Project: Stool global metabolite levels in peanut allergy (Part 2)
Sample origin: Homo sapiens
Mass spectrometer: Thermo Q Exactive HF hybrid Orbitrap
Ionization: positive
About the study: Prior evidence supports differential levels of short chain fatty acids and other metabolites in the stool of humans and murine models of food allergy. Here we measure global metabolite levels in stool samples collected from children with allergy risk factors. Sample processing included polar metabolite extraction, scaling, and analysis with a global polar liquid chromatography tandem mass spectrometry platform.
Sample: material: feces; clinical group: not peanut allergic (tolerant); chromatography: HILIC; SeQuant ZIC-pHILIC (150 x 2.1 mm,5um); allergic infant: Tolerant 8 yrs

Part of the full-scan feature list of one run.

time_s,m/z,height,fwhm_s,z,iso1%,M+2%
185,371.261,2.1e5,16,-,-,-
185,319.192,2.1e5,13,-,-,-
185,258.206,1.8e5,18,-,-,-
185,194.140,1.7e5,11,-,-,-
185,293.187,1.5e5,16,-,-,-
185,287.221,1.5e5,12,-,-,-
185,525.374,1.5e5,25,-,-,-
185,326.197,1.4e5,11,-,-,-
185,183.079,1.3e5,11,-,-,-
187,524.370,4.8e5,23,1,31,-
187,316.213,3.5e5,18,-,-,-
187,259.202,2.7e5,14,-,-,-
187,370.206,2.5e5,19,-,-,-
187,716.939,2.3e5,27,-,-,-
187,738.448,2.1e5,23,-,-,-
187,293.185,1.8e5,12,-,-,-
187,428.376,1.7e5,20,-,-,-
187,376.224,1.4e5,25,-,-,-
187,415.319,1.3e5,25,-,-,-
187,287.223,1.3e5,11,-,-,-
187,304.249,1.3e5,18,-,-,-
187,542.339,1.3e5,12,-,-,-
187,826.500,1.2e5,21,-,-,-
188,378.238,3.8e5,14,-,-,-
188,405.116,3.4e5,16,-,-,-
188,258.149,2.9e5,21,1,17,-
188,289.254,2.6e5,11,-,-,-
188,359.114,2.5e5,12,-,-,-
188,355.249,2.1e5,17,-,-,-
188,295.181,1.9e5,18,-,-,-
188,130.032,1.7e5,19,-,-,-
188,224.128,1.7e5,9,-,-,-
188,399.245,1.7e5,21,-,-,-
188,760.460,1.6e5,23,2,70,-
188,475.294,1.6e5,11,-,-,-
188,228.196,1.5e5,19,-,-,-
188,201.117,1.4e5,11,-,-,-
188,224.186,1.4e5,16,-,-,-
188,235.170,1.3e5,11,-,-,-
188,346.235,1.3e5,10,-,-,-
188,443.275,1.3e5,11,2,68,-
188,333.181,1.2e5,25,-,-,-
188,557.346,1.2e5,18,-,-,-
188,450.361,1.1e5,20,-,-,-
188,483.633,1.1e5,21,-,-,-
190,202.123,4.8e5,14,-,-,-
190,88.022,4.5e5,14,-,-,-
190,422.242,4.0e5,14,1,20,-
190,405.120,3.7e5,16,-,-,-
190,301.216,3.6e5,14,1,21,-
190,422.245,3.4e5,14,1,23,-
190,452.376,3.0e5,25,1,29,-
190,672.409,3.0e5,25,-,-,-
190,370.203,2.8e5,11,1,25,-
190,420.230,2.4e5,15,-,-,-
190,319.190,2.3e5,18,-,-,-
190,368.191,2.0e5,16,-,-,-
190,163.112,2.0e5,14,-,-,-
190,359.111,2.0e5,19,-,-,-
190,466.355,1.8e5,23,-,-,-
190,421.259,1.7e5,17,-,-,-
190,428.372,1.6e5,25,-,-,-
190,512.983,1.6e5,19,-,-,-
190,475.289,1.6e5,18,-,-,-
190,353.231,1.5e5,19,-,-,-
190,527.665,1.3e5,23,3,88,-
190,207.159,1.3e5,14,-,-,-
190,217.159,1.3e5,25,-,-,-
190,309.180,1.2e5,12,-,-,-
190,270.280,1.1e5,10,-,-,-
191,337.238,5.5e5,19,1,22,-
191,220.046,3.1e5,12,-,-,-
191,452.371,2.5e5,25,1,35,-
191,216.160,1.8e5,14,-,-,-
191,355.246,1.7e5,25,-,-,-
191,379.248,1.3e5,16,-,-,-
191,289.213,1.2e5,12,-,-,-
193,337.237,6.5e5,19,1,19,-
193,694.423,3.6e5,25,2,65,-
193,650.394,3.6e5,25,2,57,-
193,650.895,2.2e5,25,-,-,-
193,782.474,2.0e5,21,2,64,-
193,377.231,1.8e5,21,2,48,-
193,696.437,1.8e5,14,-,-,-
193,309.181,1.4e5,15,-,-,-
193,416.353,1.4e5,23,-,-,-
193,372.321,1.4e5,11,-,-,-
193,465.284,1.3e5,15,-,-,-
193,195.138,1.2e5,40,-,-,-
193,480.348,1.2e5,19,-,-,-
193,583.255,1.1e5,16,-,-,-
193,267.159,1.1e5,32,-,-,-
195,348.274,7.2e5,16,1,21,-
195,187.144,4.1e5,12,-,-,-
195,373.273,3.8e5,19,1,30,-
195,628.381,3.5e5,25,2,45,-
195,420.226,2.7e5,17,-,-,-
195,608.384,2.5e5,16,-,-,-
195,798.587,2.3e5,12,1,41,-
195,604.352,2.2e5,16,1,37,-
195,648.378,2.2e5,17,1,52,-
195,692.407,2.1e5,16,1,30,-
195,355.265,2.1e5,10,-,-,-
195,466.351,2.1e5,16,-,-,-
195,738.454,2.0e5,11,2,97,-
195,368.188,2.0e5,21,-,-,-
195,527.659,1.8e5,21,3,63,-
195,736.432,1.7e5,17,-,-,-
195,399.249,1.6e5,16,2,56,-
195,482.361,1.6e5,17,-,-,-
195,557.012,1.4e5,17,-,-,-
195,364.222,1.3e5,17,-,-,-
195,413.264,1.2e5,10,-,-,-
195,542.334,1.2e5,12,3,97,-
197,440.276,7.0e5,19,1,22,-
197,222.113,5.6e5,12,-,-,-
197,220.144,3.7e5,12,-,-,-
197,716.436,3.1e5,21,1,34,-
197,606.374,3.0e5,14,-,-,-
197,628.387,2.8e5,27,1,30,-
197,608.389,2.7e5,16,-,-,-
197,217.100,2.6e5,11,-,-,-
197,564.362,2.5e5,12,-,-,-
197,313.154,2.5e5,11,-,-,-
197,648.384,2.4e5,14,1,47,-
197,589.305,2.3e5,16,-,-,-
197,540.328,2.2e5,19,2,48,-
197,422.309,2.2e5,18,-,-,-
197,652.411,2.0e5,17,-,-,-
197,355.261,1.8e5,17,-,-,-
197,236.128,1.8e5,18,-,-,-
197,171.109,1.7e5,9,-,-,-
197,537.247,1.7e5,18,-,-,-
197,235.170,1.6e5,33,-,-,-
197,443.270,1.6e5,17,-,-,-
197,234.115,1.4e5,9,-,-,-
197,364.224,1.4e5,14,-,-,-
197,455.294,1.4e5,21,-,-,-
197,372.261,1.3e5,12,-,-,-
197,357.234,1.3e5,16,-,-,-
197,454.391,1.3e5,29,-,-,-
197,224.020,1.2e5,9,-,-,-
197,498.309,1.2e5,21,3,73,-
197,540.828,1.1e5,14,-,-,-
197,221.154,1.1e5,43,-,-,-
198,348.275,6.9e5,14,1,22,-
198,215.096,4.9e5,12,-,-,-
198,562.341,4.4e5,16,2,46,-
198,564.357,4.3e5,14,-,-,-
198,468.370,3.7e5,18,1,45,-
198,422.313,3.6e5,12,-,-,-
198,628.883,3.5e5,19,2,41,-
198,329.103,3.4e5,14,-,-,-
198,584.358,3.3e5,23,2,71,-
198,540.333,2.7e5,12,2,39,-
198,560.332,2.7e5,12,-,-,-
198,672.911,2.6e5,21,2,52,-
198,516.300,2.4e5,14,-,-,-
198,273.180,2.4e5,14,-,-,-
198,800.604,2.1e5,11,-,-,-
198,120.081,2.1e5,24,-,-,-
198,214.157,2.0e5,11,-,-,-
198,376.112,1.8e5,11,-,-,-
198,426.263,1.8e5,14,-,-,-
198,324.083,1.7e5,16,-,-,-
198,362.209,1.6e5,11,-,-,-
198,399.229,1.6e5,9,-,-,-
198,244.191,1.6e5,10,-,-,-
198,512.989,1.6e5,17,3,109,-
198,346.261,1.4e5,22,-,-,-
198,401.274,1.4e5,20,-,-,-
198,669.449,1.4e5,7,-,-,-
198,335.196,1.4e5,11,-,-,-
198,255.008,1.4e5,17,-,-,-
198,328.233,1.3e5,7,-,-,-
198,183.102,1.3e5,19,-,-,-
198,192.102,1.2e5,22,-,-,-
198,302.176,1.2e5,14,-,-,-
200,598.371,6.0e5,12,1,25,-
200,476.307,5.5e5,12,1,20,-
200,520.333,3.5e5,14,-,-,-
200,468.366,3.5e5,16,1,47,-
200,358.281,3.2e5,14,-,-,-
200,606.368,2.7e5,25,2,67,-
200,202.144,2.6e5,14,-,-,-
200,247.165,2.6e5,14,-,-,-
200,562.348,2.3e5,23,2,73,-
200,286.143,2.2e5,16,-,-,-
200,375.290,2.0e5,14,-,-,-
200,518.314,1.8e5,12,2,67,-
200,426.259,1.8e5,14,-,-,-
200,399.226,1.5e5,12,-,-,-
200,305.151,1.5e5,22,-,-,-
200,537.254,1.4e5,9,-,-,-
200,171.189,1.4e5,12,-,-,-
200,213.217,1.4e5,7,-,-,-
200,86.097,1.3e5,17,-,-,-
200,298.178,1.1e5,11,-,-,-
200,423.274,1.1e5,25,-,-,-
202,432.279,4.7e5,12,1,24,-
202,214.144,4.0e5,14,-,-,-
202,345.098,3.7e5,15,1,30,-
202,146.118,3.5e5,12,-,-,-
202,240.123,2.7e5,7,-,-,-
202,785.593,2.6e5,11,1,43,-
202,286.145,2.2e5,16,-,-,-
202,560.327,2.1e5,16,-,-,-
202,335.159,1.9e5,16,-,-,-
202,282.074,1.7e5,11,-,-,-
202,496.308,1.5e5,13,-,-,-
202,496.303,1.4e5,19,-,-,-
202,272.128,1.3e5,7,-,-,-
204,300.339,4.5e5,9,-,-,-
204,432.282,4.5e5,13,1,25,-
204,350.209,2.6e5,16,-,-,-
204,193.144,2.6e5,9,-,-,-
204,335.161,2.1e5,7,-,-,-
204,454.353,2.1e5,15,-,-,-
204,282.072,1.7e5,16,-,-,-
204,223.144,1.6e5,11,-,-,-
204,472.274,1.5e5,11,-,-,-
204,348.180,1.3e5,12,-,-,-
204,343.296,1.2e5,12,-,-,-
206,350.206,3.9e5,9,-,-,-
206,233.150,3.5e5,13,-,-,-
206,345.096,3.2e5,18,1,35,-
206,132.102,2.9e5,20,-,-,-
206,243.171,2.3e5,13,-,-,-
206,210.170,2.3e5,11,-,-,-
206,306.188,2.3e5,13,-,-,-
206,128.107,1.9e5,11,-,-,-
206,274.144,1.9e5,15,-,-,-
206,314.218,1.9e5,7,-,-,-
206,518.320,1.9e5,25,-,-,-
206,164.074,1.7e5,9,-,-,-
206,380.217,1.7e5,13,-,-,-
206,584.361,1.7e5,7,-,-,-
206,233.111,1.6e5,16,-,-,-
206,380.220,1.6e5,17,-,-,-
206,470.383,1.5e5,15,-,-,-
206,338.206,1.5e5,15,-,-,-
206,140.107,1.4e5,7,-,-,-
206,240.124,1.3e5,20,-,-,-
206,354.284,1.2e5,21,-,-,-
206,617.332,1.2e5,9,-,-,-
206,595.086,1.2e5,12,-,-,-
206,131.118,1.1e5,11,-,-,-
206,301.294,1.1e5,27,-,-,-
206,211.123,1.1e5,9,-,-,-
208,201.124,2.8e5,9,-,-,-
208,158.097,2.5e5,11,-,-,-
208,393.151,2.5e5,9,-,-,-
208,342.241,2.4e5,17,-,-,-
208,297.127,2.2e5,11,-,-,-
208,253.118,1.5e5,15,-,-,-
208,228.124,1.4e5,18,-,-,-
208,304.188,1.3e5,7,-,-,-
208,187.108,1.2e5,15,-,-,-
209,203.139,6.3e5,9,-,-,-
209,220.100,5.3e5,7,-,-,-
209,339.190,4.3e5,15,-,-,-
209,275.139,4.1e5,7,-,-,-
209,201.160,3.8e5,7,-,-,-
209,342.238,3.0e5,13,-,-,-
209,151.123,1.9e5,9,-,-,-
209,470.387,1.8e5,7,-,-,-
209,345.229,1.6e5,13,-,-,-
209,274.176,1.6e5,9,-,-,-
209,289.175,1.5e5,15,-,-,-
209,317.225,1.5e5,13,-,-,-
209,209.082,1.5e5,20,-,-,-
209,490.283,1.3e5,7,-,-,-
209,346.258,1.3e5,23,-,-,-
209,232.154,1.3e5,15,-,-,-
209,259.165,1.3e5,16,-,-,-
209,294.171,1.2e5,7,-,-,-
209,262.165,1.2e5,13,-,-,-
209,338.209,1.1e5,15,-,-,-
209,257.175,1.1e5,15,-,-,-
211,226.108,7.3e5,16,1,11,-
211,318.181,6.9e5,11,-,-,-
211,339.193,6.3e5,9,-,-,-
211,322.184,4.6e5,9,-,-,-
211,611.345,4.3e5,11,1,34,-
211,275.138,3.5e5,11,-,-,-
211,366.204,3.4e5,11,-,-,-
211,283.175,2.5e5,7,-,-,-
211,456.367,1.8e5,13,-,-,-
211,310.177,1.7e5,11,-,-,-
211,542.289,1.6e5,8,-,-,-
211,272.185,1.6e5,13,-,-,-
211,362.255,1.5e5,13,-,-,-
211,166.050,1.4e5,9,-,-,-
211,399.259,1.3e5,11,-,-,-
211,276.125,1.3e5,9,-,-,-
211,302.138,1.2e5,16,-,-,-
211,484.366,1.2e5,20,-,-,-
211,199.144,1.2e5,11,-,-,-
211,417.270,1.1e5,7,-,-,-
211,239.164,1.1e5,11,-,-,-
213,336.192,5.1e5,11,-,-,-
213,609.327,4.2e5,11,-,-,-
213,373.246,3.5e5,9,-,-,-
213,373.243,3.3e5,13,-,-,-
213,86.097,3.2e5,20,-,-,-
213,275.160,3.2e5,11,-,-,-
213,408.240,3.1e5,9,-,-,-
213,337.175,3.0e5,11,1,26,-
213,320.167,2.9e5,9,-,-,-
213,209.129,2.8e5,8,-,-,-
213,307.164,2.8e5,16,-,-,-
213,166.087,2.4e5,16,-,-,-
213,244.154,2.1e5,13,-,-,-
213,362.252,2.1e5,13,-,-,-
213,334.177,1.9e5,11,-,-,-
213,292.212,1.8e5,11,-,-,-
213,200.128,1.8e5,11,-,-,-
213,328.221,1.7e5,14,-,-,-
213,403.253,1.6e5,11,-,-,-
213,324.191,1.6e5,9,-,-,-
213,72.081,1.6e5,12,-,-,-
213,382.247,1.5e5,7,-,-,-
213,321.145,1.5e5,7,-,-,-
213,470.263,1.5e5,9,-,-,-
213,232.097,1.4e5,16,-,-,-
213,311.222,1.4e5,13,-,-,-
213,432.251,1.4e5,8,-,-,-
213,607.316,1.3e5,13,-,-,-
213,468.247,1.3e5,9,-,-,-
213,279.134,1.2e5,14,-,-,-
213,393.212,1.2e5,13,-,-,-
213,468.305,1.2e5,16,-,-,-
213,372.226,1.1e5,7,-,-,-
215,254.150,4.9e5,12,-,-,-
215,359.227,4.3e5,12,-,-,-
215,359.230,4.1e5,12,-,-,-
215,229.144,3.7e5,25,-,-,-
215,307.166,3.6e5,16,-,-,-
215,328.225,2.6e5,14,-,-,-
215,309.182,2.3e5,9,-,-,-
215,337.177,2.1e5,15,1,37,-
215,309.180,1.9e5,13,-,-,-
215,426.319,1.8e5,7,-,-,-
215,323.195,1.8e5,12,-,-,-
215,219.116,1.7e5,11,-,-,-
215,329.149,1.6e5,12,-,-,-
215,426.193,1.6e5,14,-,-,-
215,231.107,1.6e5,9,-,-,-
215,304.165,1.5e5,26,-,-,-
215,393.225,1.3e5,9,-,-,-
215,292.154,1.2e5,17,-,-,-
215,352.188,1.1e5,9,-,-,-
217,209.118,7.0e5,18,1,9,-
217,182.082,6.5e5,16,-,-,-
217,164.071,2.3e5,57,-,-,-
217,196.145,2.2e5,13,-,-,-
217,242.113,1.4e5,27,-,-,-
219,188.128,6.9e5,36,-,-,-
219,186.113,3.8e5,41,-,-,-
219,239.139,3.7e5,33,-,-,-
219,211.133,3.2e5,18,-,-,-
219,318.202,3.1e5,17,-,-,-
219,218.139,2.5e5,38,-,-,-
219,208.097,2.0e5,30,-,-,-
219,391.205,2.0e5,51,-,-,-
219,273.122,1.9e5,10,-,-,-
219,193.050,1.9e5,14,-,-,-
219,195.113,1.2e5,20,-,-,-
219,296.161,1.2e5,32,-,-,-
219,136.076,1.1e5,28,-,-,-
220,192.160,6.5e5,18,-,-,-
220,136.022,4.8e5,16,-,-,-
220,212.149,4.7e5,19,-,-,-
220,173.075,4.4e5,13,-,-,-
220,184.145,3.1e5,17,-,-,-
220,237.123,2.8e5,18,-,-,-
220,134.064,2.5e5,10,-,-,-
220,273.124,2.2e5,24,-,-,-
220,227.128,2.1e5,25,-,-,-
220,225.123,1.4e5,36,-,-,-
220,246.169,1.3e5,24,-,-,-
220,256.119,1.2e5,41,-,-,-
220,245.149,1.2e5,72,-,-,-
220,126.092,1.2e5,8,-,-,-
222,152.128,2.0e5,36,-,-,-
222,391.209,1.8e5,53,-,-,-
222,354.146,1.5e5,35,-,-,-
222,261.125,1.3e5,32,-,-,-
222,119.086,1.1e5,12,-,-,-
223,309.086,2.9e5,10,-,-,-
223,258.150,2.1e5,15,1,26,-
223,242.114,1.1e5,28,-,-,-
225,165.049,4.3e5,13,-,-,-
226,144.048,5.1e5,15,-,-,-
226,146.060,2.0e5,16,-,-,-
228,302.208,3.8e5,30,-,-,-
228,258.171,2.2e5,5,-,-,-
228,144.102,1.9e5,25,-,-,-
228,116.071,1.7e5,39,-,-,-
228,354.143,1.3e5,36,-,-,-
